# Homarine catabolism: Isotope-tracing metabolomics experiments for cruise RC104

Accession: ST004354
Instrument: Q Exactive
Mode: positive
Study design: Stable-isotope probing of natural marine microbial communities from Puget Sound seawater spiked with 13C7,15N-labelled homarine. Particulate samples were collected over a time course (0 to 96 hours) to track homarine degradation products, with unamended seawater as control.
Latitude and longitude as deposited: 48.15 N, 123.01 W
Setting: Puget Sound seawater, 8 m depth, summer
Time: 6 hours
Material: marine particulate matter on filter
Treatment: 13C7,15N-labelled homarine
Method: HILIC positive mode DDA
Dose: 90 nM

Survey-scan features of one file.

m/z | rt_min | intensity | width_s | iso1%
160.133 | 9.21 | 9.2e3 | 22 | -
607.742 | 9.21 | 7.3e3 | 8 | -
195.123 | 9.21 | 7.0e3 | 20 | -
323.888 | 9.21 | 6.8e3 | 8 | -
283.907 | 9.23 | 3.4e4 | 41 | -
184.044 | 9.23 | 2.8e4 | 45 | -
285.904 | 9.23 | 2.4e4 | 31 | -
281.909 | 9.23 | 2.0e4 | 38 | -
153.066 | 9.23 | 1.2e4 | 24 | -
311.938 | 9.23 | 1.1e4 | 42 | -
315.845 | 9.23 | 9.6e3 | 15 | -
109.102 | 9.23 | 9.1e3 | 15 | -
344.788 | 9.23 | 7.6e3 | 33 | -
445.737 | 9.23 | 7.5e3 | 16 | -
423.790 | 9.23 | 7.4e3 | 31 | -
206.102 | 9.23 | 6.6e3 | 19 | -
159.076 | 9.25 | 4.3e4 | 34 | -
198.124 | 9.25 | 3.0e4 | 16 | -
242.880 | 9.25 | 9.0e3 | 31 | -
135.102 | 9.25 | 8.4e3 | 41 | -
154.134 | 9.25 | 8.3e3 | 26 | -
126.053 | 9.25 | 6.7e3 | 20 | -
229.978 | 9.28 | 1.7e4 | 51 | -
168.060 | 9.28 | 8.3e3 | 14 | -
351.741 | 9.28 | 7.8e3 | 38 | -
95.050 | 9.30 | 1.9e4 | 21 | -
358.270 | 9.30 | 1.8e4 | 22 | -
399.755 | 9.30 | 1.3e4 | 19 | -
395.759 | 9.30 | 1.2e4 | 20 | -
82.066 | 9.30 | 6.7e3 | 9 | -
414.197 | 9.32 | 1.0e4 | 29 | -
224.095 | 9.32 | 8.6e3 | 21 | -
137.071 | 9.32 | 8.4e3 | 14 | -
313.936 | 9.32 | 6.7e3 | 29 | -
101.079 | 9.32 | 6.7e3 | 49 | -
288.862 | 9.34 | 2.8e4 | 46 | -
140.054 | 9.34 | 2.7e4 | 62 | -
145.097 | 9.34 | 1.9e4 | 118 | -
194.102 | 9.34 | 1.3e4 | 21 | -
248.991 | 9.34 | 1.1e4 | 33 | -
246.993 | 9.34 | 1.0e4 | 26 | -
547.999 | 9.34 | 1.0e4 | 30 | -
298.150 | 9.34 | 9.5e3 | 9 | -
193.134 | 9.34 | 7.0e3 | 37 | -
423.015 | 9.37 | 6.1e4 | 44 | 12
156.079 | 9.37 | 4.5e4 | 15 | -
304.840 | 9.37 | 2.1e4 | 48 | -
290.860 | 9.37 | 1.8e4 | 45 | -
674.981 | 9.37 | 1.3e4 | 24 | -
297.886 | 9.37 | 1.1e4 | 41 | -
120.066 | 9.37 | 1.1e4 | 42 | -
551.995 | 9.37 | 9.3e3 | 26 | -
306.837 | 9.37 | 8.6e3 | 28 | -
242.223 | 9.37 | 7.7e3 | 51 | -
109.076 | 9.39 | 3.1e4 | 18 | -
184.956 | 9.39 | 2.4e4 | 49 | -
110.084 | 9.39 | 2.1e4 | 17 | -
244.118 | 9.39 | 1.8e4 | 61 | -
298.031 | 9.39 | 8.2e3 | 39 | -
154.584 | 9.39 | 7.3e3 | 8 | -
228.981 | 9.41 | 1.4e4 | 52 | -
204.965 | 9.41 | 1.4e4 | 44 | -
123.049 | 9.41 | 8.7e3 | 21 | -
285.971 | 9.41 | 8.2e3 | 29 | -
228.984 | 9.41 | 8.0e3 | 40 | -
799.965 | 9.41 | 7.0e3 | 13 | -
121.040 | 9.43 | 2.5e4 | 45 | -
140.038 | 9.43 | 2.1e4 | 28 | -
68.050 | 9.43 | 1.6e4 | 153 | -
392.287 | 9.43 | 8.6e3 | 31 | -
304.248 | 9.43 | 8.2e3 | 21 | -
184.181 | 9.43 | 7.9e3 | 45 | -
164.092 | 9.46 | 3.6e4 | 37 | -
94.546 | 9.46 | 2.9e4 | 57 | -
286.864 | 9.46 | 1.5e4 | 48 | -
192.123 | 9.48 | 2.0e4 | 38 | -
202.967 | 9.48 | 1.3e4 | 46 | -
226.107 | 9.48 | 1.2e4 | 68 | -
549.997 | 9.48 | 1.2e4 | 40 | -
196.097 | 9.48 | 1.1e4 | 19 | -
157.097 | 9.48 | 1.1e4 | 38 | -
184.145 | 9.48 | 9.5e3 | 45 | -
162.095 | 9.48 | 6.6e3 | 18 | -
241.960 | 9.50 | 4.6e4 | 52 | -
275.091 | 9.50 | 8.7e3 | 34 | -
245.150 | 9.50 | 7.1e3 | 10 | -
166.980 | 9.50 | 6.8e3 | 28 | -
197.040 | 9.53 | 5.5e4 | 48 | -
146.076 | 9.53 | 4.2e4 | 5 | -
421.017 | 9.53 | 2.2e4 | 42 | -
202.931 | 9.53 | 1.8e4 | 49 | -
258.993 | 9.53 | 1.3e4 | 14 | -
302.841 | 9.53 | 1.0e4 | 41 | -
120.084 | 9.53 | 8.2e3 | 5 | -
352.259 | 9.53 | 7.8e3 | 27 | -
97.085 | 9.53 | 7.4e3 | 34 | -
312.230 | 9.53 | 7.3e3 | 13 | -
121.088 | 9.55 | 3.7e4 | 14 | -
284.099 | 9.55 | 3.3e4 | 15 | -
186.954 | 9.55 | 3.0e4 | 46 | -
95.050 | 9.55 | 2.2e4 | 24 | -
427.011 | 9.55 | 1.9e4 | 41 | -
260.991 | 9.55 | 1.5e4 | 10 | -
220.093 | 9.55 | 1.5e4 | 12 | -
676.979 | 9.55 | 1.3e4 | 25 | -
120.973 | 9.55 | 1.2e4 | 25 | -
75.076 | 9.55 | 8.8e3 | 14 | -
115.749 | 9.55 | 7.8e3 | 11 | -
98.995 | 9.55 | 7.7e3 | 70 | -
190.050 | 9.55 | 7.6e3 | 26 | -
245.059 | 9.55 | 6.7e3 | 11 | -
142.052 | 9.58 | 4.7e4 | 85 | -
121.081 | 9.58 | 2.4e4 | 14 | -
200.933 | 9.58 | 1.7e4 | 45 | -
176.128 | 9.58 | 1.3e4 | 29 | -
260.922 | 9.58 | 1.1e4 | 32 | -
183.922 | 9.58 | 9.5e3 | 33 | -
142.123 | 9.58 | 7.7e3 | 53 | -
244.944 | 9.58 | 7.6e3 | 21 | -
321.872 | 9.58 | 7.4e3 | 11 | -
83.015 | 9.58 | 7.3e3 | 25 | -
199.038 | 9.60 | 5.0e4 | 46 | -
116.079 | 9.60 | 2.6e4 | 17 | -
176.992 | 9.60 | 1.5e4 | 29 | -
155.982 | 9.60 | 1.4e4 | 33 | -
200.981 | 9.60 | 1.2e4 | 11 | -
672.983 | 9.60 | 8.7e3 | 24 | -
239.021 | 9.60 | 8.5e3 | 19 | -
193.134 | 9.60 | 7.6e3 | 18 | -
327.915 | 9.60 | 7.3e3 | 38 | -
428.276 | 9.60 | 6.7e3 | 20 | -
242.947 | 9.60 | 6.7e3 | 19 | -
174.124 | 9.60 | 6.6e3 | 16 | -
263.160 | 9.62 | 1.2e4 | 19 | -
225.021 | 9.62 | 1.1e4 | 32 | -
179.162 | 9.62 | 1.1e4 | 114 | -
199.899 | 9.62 | 1.0e4 | 22 | -
123.049 | 9.62 | 8.6e3 | 7 | -
226.986 | 9.62 | 8.4e3 | 41 | -
124.004 | 9.62 | 7.7e3 | 18 | -
112.051 | 9.62 | 7.3e3 | 24 | -
298.150 | 9.62 | 6.6e3 | 7 | -
127.050 | 9.65 | 2.6e4 | 53 | -
172.037 | 9.65 | 2.1e4 | 38 | -
156.102 | 9.65 | 1.8e4 | 25 | -
140.011 | 9.65 | 1.7e4 | 23 | -
198.974 | 9.65 | 1.7e4 | 18 | -
258.924 | 9.65 | 1.2e4 | 26 | -
287.828 | 9.65 | 8.9e3 | 32 | -
62.982 | 9.65 | 8.1e3 | 37 | -
283.973 | 9.65 | 7.6e3 | 21 | -
197.129 | 9.65 | 7.1e3 | 29 | -
128.954 | 9.67 | 1.5e4 | 21 | -
200.068 | 9.67 | 1.1e4 | 30 | -
143.068 | 9.67 | 8.1e3 | 15 | -
259.033 | 9.67 | 8.1e3 | 24 | -
470.370 | 9.69 | 1.8e4 | 15 | -
166.071 | 9.69 | 1.7e4 | 47 | -
252.144 | 9.69 | 1.5e4 | 35 | -
185.920 | 9.69 | 1.3e4 | 24 | -
183.029 | 9.69 | 9.3e3 | 37 | -
536.165 | 9.69 | 7.8e3 | 33 | -
117.102 | 9.69 | 7.2e3 | 15 | -
139.988 | 9.69 | 6.8e3 | 27 | -
261.039 | 9.71 | 9.2e3 | 33 | -
379.066 | 9.73 | 1.7e4 | 8 | -
173.128 | 9.73 | 9.0e3 | 13 | -
116.002 | 9.76 | 2.6e4 | 62 | -
215.089 | 9.76 | 1.6e4 | 75 | -
289.176 | 9.76 | 1.5e4 | 57 | -
381.063 | 9.76 | 1.2e4 | 8 | -
186.113 | 9.76 | 7.8e3 | 23 | -
377.068 | 9.76 | 7.2e3 | 7 | -
303.155 | 9.78 | 6.1e4 | 18 | -
152.074 | 9.78 | 1.6e4 | 19 | -
170.129 | 9.78 | 7.1e3 | 22 | -
95.050 | 9.80 | 2.4e4 | 7 | -
237.959 | 9.80 | 1.5e4 | 22 | -
89.080 | 9.80 | 1.4e4 | 28 | -
214.974 | 9.80 | 1.2e4 | 11 | -
191.103 | 9.80 | 1.1e4 | 28 | -
260.890 | 9.80 | 1.0e4 | 16 | -
182.094 | 9.83 | 5.7e4 | 13 | -
143.011 | 9.83 | 2.1e4 | 85 | -
179.111 | 9.83 | 1.1e4 | 19 | -
91.124 | 9.83 | 1.0e4 | 59 | -
258.892 | 9.83 | 7.6e3 | 7 | -
155.087 | 9.83 | 7.4e3 | 8 | -
94.546 | 9.85 | 3.4e4 | 39 | -
153.090 | 9.85 | 2.6e4 | 12 | -
80.948 | 9.85 | 2.1e4 | 22 | -
239.957 | 9.85 | 2.0e4 | 24 | -
109.081 | 9.85 | 1.9e4 | 15 | -
223.096 | 9.85 | 1.5e4 | 16 | -
117.114 | 9.85 | 1.4e4 | 47 | -
101.985 | 9.85 | 1.1e4 | 57 | -
188.092 | 9.85 | 8.9e3 | 80 | -
140.015 | 9.85 | 8.7e3 | 37 | -
203.043 | 9.87 | 1.4e4 | 14 | -
244.912 | 9.87 | 1.2e4 | 19 | -
